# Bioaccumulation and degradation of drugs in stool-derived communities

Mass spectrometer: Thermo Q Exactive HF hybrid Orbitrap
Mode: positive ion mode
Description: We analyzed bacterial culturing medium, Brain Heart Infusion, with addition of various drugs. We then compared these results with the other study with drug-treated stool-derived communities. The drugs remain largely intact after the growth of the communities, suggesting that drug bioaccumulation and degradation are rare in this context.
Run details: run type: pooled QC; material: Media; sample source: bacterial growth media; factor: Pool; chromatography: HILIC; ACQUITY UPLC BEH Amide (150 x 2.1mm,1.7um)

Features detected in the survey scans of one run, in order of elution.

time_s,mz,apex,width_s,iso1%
20,233.9149,4.1e6,1,-
20,235.9131,3.7e6,1,-
20,336.8028,3.6e6,1,-
20,464.7229,3.3e6,2,14
20,142.9620,3.0e6,2,14
20,185.1649,2.8e6,1,-
20,116.1072,2.7e6,1,-
20,140.9618,2.5e6,2,-
20,131.9618,2.2e6,1,-
20,142.9591,2.0e6,2,-
20,111.9686,1.9e6,2,-
20,72.0813,1.8e6,3,-
20,145.9793,1.7e6,1,-
20,88.0761,1.6e6,1,-
20,286.8915,1.6e6,2,-
20,366.7983,1.6e6,2,-
20,145.9544,1.3e6,2,-
20,141.1387,1.2e6,1,-
20,144.1384,1.2e6,1,-
20,115.1232,1.0e6,1,-
20,95.9738,1.0e6,2,-
20,100.9325,1.0e6,2,-
20,259.8941,1.0e6,1,-
20,462.7274,8.9e5,1,-
20,147.9775,8.7e5,1,-
20,212.0741,8.5e5,1,-
20,114.9645,7.0e5,1,-
20,141.9520,7.0e5,1,-
20,146.9735,6.8e5,1,-
20,368.7937,6.6e5,1,-
20,147.0127,6.6e5,1,-
20,100.1124,6.3e5,1,-
20,141.9894,5.3e5,2,-
20,142.9557,4.9e5,2,-
20,163.9906,4.4e5,2,-
20,116.0821,4.3e5,1,-
20,96.9722,4.0e5,2,-
21,285.8936,4.4e6,2,-
21,326.9202,3.5e6,3,-
21,143.9592,2.9e6,2,-
21,505.7494,2.0e6,2,-
21,303.9041,1.7e6,2,-
21,223.9884,1.7e6,13,-
21,364.7975,1.6e6,2,-
21,407.8246,1.6e6,2,-
21,72.9376,1.5e6,2,-
21,157.9739,1.4e6,2,-
21,107.0706,1.1e6,13,-
21,582.6584,1.1e6,1,-
21,116.9721,1.1e6,1,-
21,327.9182,1.1e6,3,-
21,357.8236,9.6e5,2,-
21,291.8846,9.2e5,2,-
21,377.8293,7.8e5,1,-
21,507.7494,7.3e5,1,-
21,503.7541,6.9e5,1,-
21,89.0601,6.7e5,2,-
21,130.9666,6.6e5,2,-
21,114.9565,5.9e5,1,-
21,304.9026,5.5e5,1,-
21,334.8075,5.4e5,2,-
21,210.0584,5.2e5,1,-
21,98.9617,5.1e5,2,-
21,313.9289,4.9e5,2,-
21,163.9650,4.9e5,1,-
21,341.9238,4.6e5,2,-
21,158.9723,4.4e5,2,-
21,96.9616,4.3e5,2,-
21,199.9755,4.2e5,2,-
21,138.0914,4.2e5,2,-
21,136.0216,3.9e5,2,-
21,362.8023,3.9e5,1,-
21,71.9714,3.7e5,1,-
21,112.9562,3.7e5,2,-
21,160.9696,3.7e5,1,-
21,146.9466,3.6e5,2,-
21,166.0976,1.9e6,3,-
21,180.1595,1.7e6,4,-
21,128.9509,1.1e6,3,-
21,332.9111,1.1e6,3,-
21,188.9786,1.0e6,3,-
21,61.0402,9.5e5,4,-
21,327.0080,5.7e5,3,-
21,177.9797,4.6e5,1,-
21,185.9832,4.6e5,2,-
21,449.8141,3.6e5,2,-
21,108.5178,3.6e5,1,-
21,200.9958,3.7e6,12,-
21,181.9883,2.5e6,7,-
21,536.1658,2.2e6,2,48
21,405.8244,1.8e6,2,-
21,125.0711,1.6e6,3,-
21,433.8192,1.1e6,2,-
21,142.9912,1.1e6,4,-
21,199.1886,1.0e6,14,-
21,708.5121,8.6e5,2,52
21,116.1436,7.9e5,3,-
21,400.8454,6.4e5,2,-
21,207.1241,5.6e5,2,-
21,158.1540,5.3e5,2,-
21,218.1540,5.1e5,2,-
21,125.9724,4.4e5,2,-
21,70.0656,4.0e5,2,-
21,538.7231,3.8e5,2,-
21,195.1227,3.6e5,2,-
22,124.0870,3.2e6,2,-
22,680.4806,1.5e6,2,52
22,129.9588,7.1e5,3,-
22,137.0001,7.1e5,7,-
22,419.3158,3.8e5,2,-
22,391.2844,3.6e5,2,-
22,269.2476,4.4e6,2,-
22,311.2945,2.5e6,2,-
22,342.3004,1.9e6,2,-
22,384.3473,1.7e6,2,-
22,328.3211,1.6e6,2,-
22,339.2897,1.5e6,2,-
22,356.3161,1.3e6,2,-
22,353.3416,1.2e6,1,-
22,370.3679,9.9e5,2,-
22,169.9774,9.7e5,6,-
22,442.3893,6.4e5,2,-
22,381.3368,5.6e5,2,-
22,181.9932,4.9e5,2,-
23,255.1956,3.8e6,2,-
23,297.2425,2.8e6,2,-
23,390.2488,2.3e6,5,-
23,272.2221,1.9e6,2,-
23,300.2534,1.8e6,2,-
23,314.2689,1.7e6,2,-
23,374.2539,1.7e6,4,-
23,358.2953,1.1e6,2,-
23,605.3920,1.1e6,2,-
23,372.2745,1.1e6,2,-
23,309.2789,9.8e5,2,-
23,283.2267,8.4e5,2,-
23,448.2905,7.5e5,3,-
23,201.9911,7.2e5,2,-
23,337.2738,6.9e5,2,-
23,265.2163,5.8e5,2,-
23,456.3686,4.1e5,2,-
23,346.2226,5.4e6,2,21
23,246.1337,3.8e6,2,-
23,258.1702,3.7e6,2,-
23,248.1491,3.7e6,4,-
23,213.1485,3.6e6,2,-
23,195.1381,3.6e6,2,-
23,569.4061,3.4e6,2,-
23,316.1755,3.3e6,4,-
23,274.2013,3.1e6,2,-
23,300.1806,2.9e6,2,-
23,344.2067,2.6e6,2,-
23,316.2119,2.5e6,3,-
23,272.1857,2.4e6,2,-
23,330.2276,2.4e6,2,-
23,376.1967,2.2e6,4,-
23,232.1544,2.2e6,2,-
23,402.2488,2.1e6,2,27
23,351.2352,1.8e6,2,-
23,374.2902,1.5e6,2,-
23,286.2014,1.5e6,2,-
23,267.2319,1.5e6,2,-
23,229.1071,1.5e6,3,-
23,344.2431,1.5e6,4,-
23,183.1380,1.5e6,3,-
23,388.2695,1.4e6,2,-
23,295.2268,1.4e6,3,-
23,223.1693,1.3e6,3,-
23,297.2061,1.3e6,2,-
23,167.1431,1.2e6,2,-
23,460.2911,1.2e6,2,-
23,87.0445,1.2e6,2,-
23,328.2117,1.2e6,2,-
23,241.1799,1.2e6,2,-
23,372.2382,1.1e6,2,-
23,316.2484,1.1e6,2,-
23,414.3576,1.1e6,2,-
23,226.0121,1.1e6,6,-
23,416.2282,1.0e6,2,-
23,416.3373,1.0e6,2,-
23,386.2902,1.0e6,3,-
23,358.1859,9.5e5,2,-
23,237.1850,9.2e5,4,-
23,430.3166,8.6e5,2,-
23,428.3371,7.9e5,2,-
23,353.2323,7.3e5,2,-
23,430.2800,7.2e5,3,-
23,474.3065,6.9e5,2,-
23,400.3059,6.4e5,2,-
23,397.3316,5.2e5,2,-
23,255.1592,4.5e6,4,-
23,420.2594,4.1e6,4,19
23,436.2544,3.7e6,4,27
23,418.2437,3.3e6,4,23
23,360.2382,3.2e6,4,-
23,167.1067,3.0e6,3,-
23,313.2374,2.9e6,2,-
23,109.1014,2.9e6,4,-
23,360.2017,2.8e6,4,-
23,213.1122,2.8e6,4,-
